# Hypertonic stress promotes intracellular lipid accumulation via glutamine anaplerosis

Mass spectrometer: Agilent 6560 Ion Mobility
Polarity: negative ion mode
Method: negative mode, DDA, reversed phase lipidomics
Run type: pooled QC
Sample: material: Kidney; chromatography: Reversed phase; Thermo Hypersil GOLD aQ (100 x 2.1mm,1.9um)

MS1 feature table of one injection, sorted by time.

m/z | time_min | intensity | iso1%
633.0319 | 22.67 | 3.3e3 | -
284.9993 | 22.68 | 3.6e3 | -
307.0014 | 22.73 | 3.5e3 | -
870.6227 | 22.80 | 6.4e3 | 62
814.5595 | 22.81 | 7.4e3 | -
273.1341 | 22.81 | 4.2e3 | -
165.0187 | 22.81 | 3.3e3 | -
802.5602 | 22.83 | 7.2e3 | 56
787.5321 | 22.83 | 4.5e3 | -
872.6373 | 22.85 | 1.0e4 | 55
840.5739 | 22.85 | 3.6e3 | 44
842.5914 | 22.86 | 9.4e3 | 54
215.0921 | 22.86 | 4.8e3 | -
812.5428 | 22.86 | 4.8e3 | 58
815.5626 | 22.86 | 3.9e3 | -
774.5516 | 22.86 | 3.8e3 | -
786.5291 | 22.88 | 8.4e3 | -
259.1183 | 22.90 | 4.4e3 | -
231.0873 | 22.98 | 5.8e3 | -
596.5255 | 23.05 | 8.0e3 | 40
145.0503 | 23.05 | 3.8e3 | -
506.3329 | 23.11 | 1.1e4 | 29
146.9653 | 23.14 | 3.7e3 | -
174.9555 | 23.28 | 9.2e3 | -
130.9658 | 23.37 | 9.1e3 | -
184.9498 | 23.49 | 3.6e3 | -
136.9832 | 23.50 | 3.9e3 | -
180.9731 | 23.52 | 8.2e3 | -
206.9723 | 23.69 | 4.2e3 | -
180.9885 | 27.32 | 4.8e3 | -
192.9895 | 27.40 | 3.4e3 | -
276.9930 | 27.59 | 3.5e3 | -
204.9896 | 27.81 | 3.5e3 | -
323.0122 | 27.83 | 3.3e3 | -
224.9970 | 27.86 | 3.4e3 | -
421.1863 | 27.87 | 5.5e3 | 30
355.0181 | 27.87 | 3.4e3 | -
308.9988 | 27.94 | 4.4e3 | -
242.9876 | 28.22 | 4.2e3 | -
358.9971 | 28.46 | 4.3e3 | -
215.1286 | 28.47 | 3.9e3 | -
373.0094 | 28.54 | 4.2e3 | 24
405.0142 | 28.55 | 4.0e3 | -
242.9888 | 28.57 | 3.8e3 | -
401.0063 | 28.60 | 3.5e3 | -
358.9994 | 28.74 | 3.3e3 | -
307.0008 | 28.79 | 3.7e3 | -
323.0116 | 28.79 | 3.6e3 | -
469.0249 | 28.80 | 3.3e3 | -
357.0010 | 28.84 | 4.4e3 | -
291.0062 | 28.84 | 3.8e3 | -
339.0048 | 28.84 | 3.8e3 | -
318.9996 | 28.87 | 4.0e3 | -
383.0113 | 28.87 | 3.6e3 | -
391.0025 | 28.89 | 3.6e3 | -
437.0196 | 28.92 | 3.4e3 | -
469.0213 | 29.02 | 3.7e3 | 26
229.1443 | 29.04 | 4.9e3 | -
433.0137 | 29.14 | 3.6e3 | -
307.0011 | 29.22 | 3.5e3 | -
441.0028 | 29.26 | 3.4e3 | -
419.0097 | 29.27 | 3.7e3 | -
415.0151 | 29.29 | 3.6e3 | -
407.0069 | 29.32 | 3.5e3 | -
519.0243 | 29.33 | 3.5e3 | -
473.0085 | 29.33 | 3.4e3 | -
497.0197 | 29.33 | 3.3e3 | -
467.0127 | 29.36 | 3.3e3 | -
363.0042 | 29.36 | 3.3e3 | -
374.9943 | 29.41 | 3.7e3 | -
433.0102 | 29.43 | 3.8e3 | -
369.0014 | 29.48 | 3.6e3 | -
483.0115 | 29.48 | 3.6e3 | -
243.1598 | 29.58 | 4.7e3 | -
555.0177 | 29.66 | 3.3e3 | -
399.0075 | 29.73 | 3.4e3 | -
515.0181 | 29.76 | 3.6e3 | -
407.0026 | 29.76 | 3.5e3 | -
519.0216 | 29.81 | 3.7e3 | -
